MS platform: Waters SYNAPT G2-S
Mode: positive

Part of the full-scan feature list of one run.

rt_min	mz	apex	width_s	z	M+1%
6.45	173.097	9.3e2	54	-	-
6.45	179.107	8.5e2	65	-	-
6.53	143.087	2.3e3	32	-	-
6.53	201.164	2.3e3	17	-	-
6.53	297.183	2.1e3	20	-	-
6.53	123.117	1.8e3	32	-	-
6.53	115.055	1.8e3	41	-	-
6.53	323.183	1.8e3	54	-	-
6.53	118.065	1.7e3	66	-	-
6.53	187.112	1.7e3	54	-	-
6.53	129.069	1.6e3	71	-	-
6.53	189.128	1.6e3	44	-	-
6.53	249.147	1.5e3	46	-	-
6.53	307.153	1.1e3	83	-	-
6.53	205.122	1.1e3	20	-	-
6.53	241.195	1.0e3	37	-	-
6.53	367.171	9.3e2	49	-	-
6.53	168.081	5.6e2	69	-	-
6.59	151.112	2.4e3	41	-	-
6.59	427.194	2.2e3	25	-	-
6.59	531.217	1.7e3	29	-	-
6.59	263.163	1.7e3	46	-	-
6.59	319.152	1.5e3	41	-	-
6.59	163.112	1.1e3	41	-	-
6.59	137.060	9.5e2	17	-	-
6.59	201.956	8.3e2	54	-	-
6.67	553.261	1.3e3	37	-	-
6.67	203.179	1.1e3	37	-	-
6.67	485.237	7.2e2	49	-	-
6.67	277.217	6.9e2	69	-	-
6.73	259.132	2.3e3	58	-	-
6.73	207.174	2.1e3	24	-	-
6.73	307.188	2.0e3	37	-	-
6.73	475.189	1.5e3	25	-	-
6.73	303.158	1.3e3	37	-	-
6.73	291.157	9.2e2	46	-	-
6.79	483.219	2.5e3	20	-	-
6.79	217.032	2.5e3	37	-	-
6.79	535.213	2.2e3	16	-	-
6.79	215.104	2.0e3	24	-	-
6.79	175.112	1.9e3	61	-	-
6.79	247.169	1.9e3	66	-	-
6.79	319.189	1.8e3	29	-	-
6.79	193.122	1.5e3	58	-	-
6.79	169.102	1.5e3	78	-	-
6.79	393.223	1.4e3	41	-	-
6.79	469.203	1.4e3	25	-	-
6.79	175.148	1.3e3	78	-	-
6.79	363.178	1.2e3	58	-	-
6.79	259.168	1.2e3	41	-	-
6.87	257.226	2.6e3	25	-	-
6.87	507.218	2.4e3	25	-	-
6.87	144.991	2.3e3	25	-	-
6.87	509.235	2.2e3	20	-	-
6.87	309.204	1.9e3	20	-	-
6.87	309.166	1.9e3	37	-	-
6.87	375.176	1.8e3	49	-	-
6.87	487.229	1.8e3	25	-	-
6.87	347.182	1.8e3	37	-	-
6.87	427.230	1.4e3	17	-	-
6.87	349.199	1.2e3	53	-	-
6.87	377.230	1.1e3	44	-	-
6.87	343.187	1.1e3	32	-	-
6.87	273.185	9.8e2	41	-	-
6.87	375.287	8.5e2	40	-	-
6.87	337.199	7.0e2	36	-	-
6.93	283.241	2.0e3	17	-	-
6.93	455.223	1.8e3	17	-	-
6.93	232.997	1.6e3	42	-	-
6.93	429.242	7.1e2	32	-	-
7.01	213.164	2.3e3	37	-	-
7.01	281.173	1.5e3	73	-	-
7.01	213.147	1.5e3	32	-	-
7.01	457.182	1.2e3	20	-	-
7.07	511.250	1.8e3	17	-	-
7.07	523.248	4.9e2	28	-	-
7.07	303.230	4.9e2	28	-	-
7.15	321.257	1.8e3	20	-	-
7.15	236.167	4.7e2	25	-	-
7.15	243.137	4.3e2	37	-	-
7.21	455.261	1.6e3	20	-	-
7.21	467.224	1.3e3	29	-	-
7.21	515.272	1.0e3	23	-	-
7.21	481.238	4.9e2	37	-	-
7.21	493.238	3.8e2	15	-	-
7.21	339.156	3.6e2	35	-	-
7.27	523.284	2.0e3	25	-	-
7.27	455.224	1.8e3	15	-	-
7.27	339.179	1.3e3	20	-	-
7.27	205.122	1.2e3	28	-	-
7.27	297.184	7.9e2	24	-	-
7.27	336.252	7.0e2	23	-	-
7.27	124.087	5.3e2	28	-	-
7.35	240.232	1.9e3	16	-	-
7.35	371.164	1.7e3	20	-	-
7.35	203.180	1.1e3	20	-	-
7.35	495.256	1.1e3	20	-	-
7.35	613.294	8.5e2	32	-	-
7.35	483.254	5.8e2	21	-	-
7.35	515.223	4.9e2	28	-	-
7.35	351.253	4.4e2	28	-	-
7.35	287.099	3.9e2	68	-	-
7.41	289.177	2.4e3	21	-	-
7.41	464.281	5.2e2	25	-	-
7.49	559.250	1.7e3	21	-	-
7.49	419.203	1.2e3	13	-	-
7.49	214.253	9.4e2	28	-	-
7.49	140.994	4.6e2	28	-	-
7.49	193.131	3.5e2	115	-	-
7.54	493.275	2.2e3	20	-	-
7.54	217.122	1.4e3	25	-	-
7.54	397.182	1.1e3	16	-	-
7.54	405.224	9.4e2	20	-	-
7.54	149.024	4.8e2	40	-	-
7.54	184.886	4.5e2	53	-	-
7.62	581.327	5.7e2	36	-	-
7.62	135.045	4.8e2	28	-	-
7.68	329.172	2.4e3	25	-	-
7.68	350.253	2.2e3	28	-	-
7.68	242.284	1.3e3	28	-	-
7.68	112.967	3.6e2	87	-	-
7.68	235.132	1.3e2	48	-	-
7.74	367.208	1.7e3	15	-	-
7.74	292.224	1.4e3	20	-	-
7.74	351.258	8.9e2	24	-	-
7.74	201.958	4.1e2	28	-	-
7.74	132.056	2.8e2	20	-	-
7.74	182.058	2.7e2	44	-	-
7.74	531.253	2.1e2	28	-	-
7.82	117.960	1.0e3	141	-	-
7.82	293.173	6.6e2	33	-	-
7.82	101.965	3.7e2	59	-	-
7.82	277.179	3.0e2	31	-	-
7.87	421.219	2.2e3	16	-	-
7.87	102.955	4.5e2	119	-	-
7.87	337.198	2.8e2	28	-	-
7.87	220.934	1.7e2	28	-	-
7.95	305.211	1.5e3	24	-	-
7.95	258.279	1.2e3	33	-	-
7.95	327.194	5.5e2	73	-	-
7.95	215.889	3.6e2	28	-	-
7.95	311.219	2.8e2	16	-	-
8.01	337.235	2.0e3	16	-	-
8.01	345.203	1.6e3	20	-	-
8.01	245.152	5.6e2	31	-	-
8.01	282.220	4.4e2	43	-	-
8.01	135.970	2.6e2	31	-	-
8.01	178.122	2.3e2	31	-	-
8.01	201.955	2.3e2	41	-	-
8.01	237.147	1.9e2	23	-	-
8.09	115.965	2.0e3	173	-	-
8.09	323.160	8.8e2	15	-	-
8.09	351.213	6.4e2	31	-	-
8.09	140.991	3.7e2	71	-	-
8.09	325.196	3.3e2	33	-	-
8.09	273.095	3.0e2	28	-	-
8.09	319.186	2.4e2	48	-	-
8.09	105.033	2.4e2	23	-	-
8.09	134.072	2.2e2	44	-	-
8.09	104.954	1.4e2	36	-	-
8.20	375.213	9.1e2	15	-	-
8.20	436.344	8.8e2	33	-	-
8.20	249.183	6.0e2	36	-	-
8.20	367.246	5.0e2	23	-	-
8.20	157.084	3.2e2	71	-	-
8.20	103.076	2.7e2	24	-	-
8.20	108.068	1.4e2	20	-	-
8.28	286.311	1.8e3	24	-	-
8.28	241.177	1.7e3	24	-	-
8.28	143.959	4.2e2	112	-	-
8.28	138.981	3.7e2	76	-	-
8.28	280.095	3.3e2	31	-	-
8.28	141.069	2.7e2	35	-	-
8.28	153.066	2.4e2	33	-	-
8.28	163.099	2.0e2	31	-	-
8.28	116.962	1.5e2	28	-	-
8.28	251.162	1.5e2	31	-	-
8.34	329.206	3.9e2	28	-	-
8.34	143.982	3.5e2	104	-	-
8.41	309.184	7.3e2	28	-	-
8.41	140.995	4.8e2	87	-	-
8.41	195.087	2.6e2	20	-	-
8.41	110.072	2.5e2	39	-	-
8.41	242.846	1.2e2	23	-	-
8.47	100.957	2.6e3	149	-	-
8.47	365.231	2.9e2	20	-	-
8.47	221.162	2.2e2	56	-	-
8.55	133.064	1.6e3	165	-	-
8.55	385.177	1.2e3	25	-	-
8.55	285.202	8.6e2	15	-	-
8.55	126.960	7.4e2	132	-	-
8.55	100.511	6.3e2	132	-	-
8.55	263.198	5.6e2	33	-	-
8.55	293.207	4.6e2	68	-	-
8.55	307.223	2.2e2	44	-	-
8.55	305.153	1.9e2	31	-	-
8.55	293.169	1.8e2	33	-	-
8.61	141.984	2.0e3	132	-	-
8.61	124.965	1.5e3	128	-	-
8.61	128.957	1.8e2	36	-	-
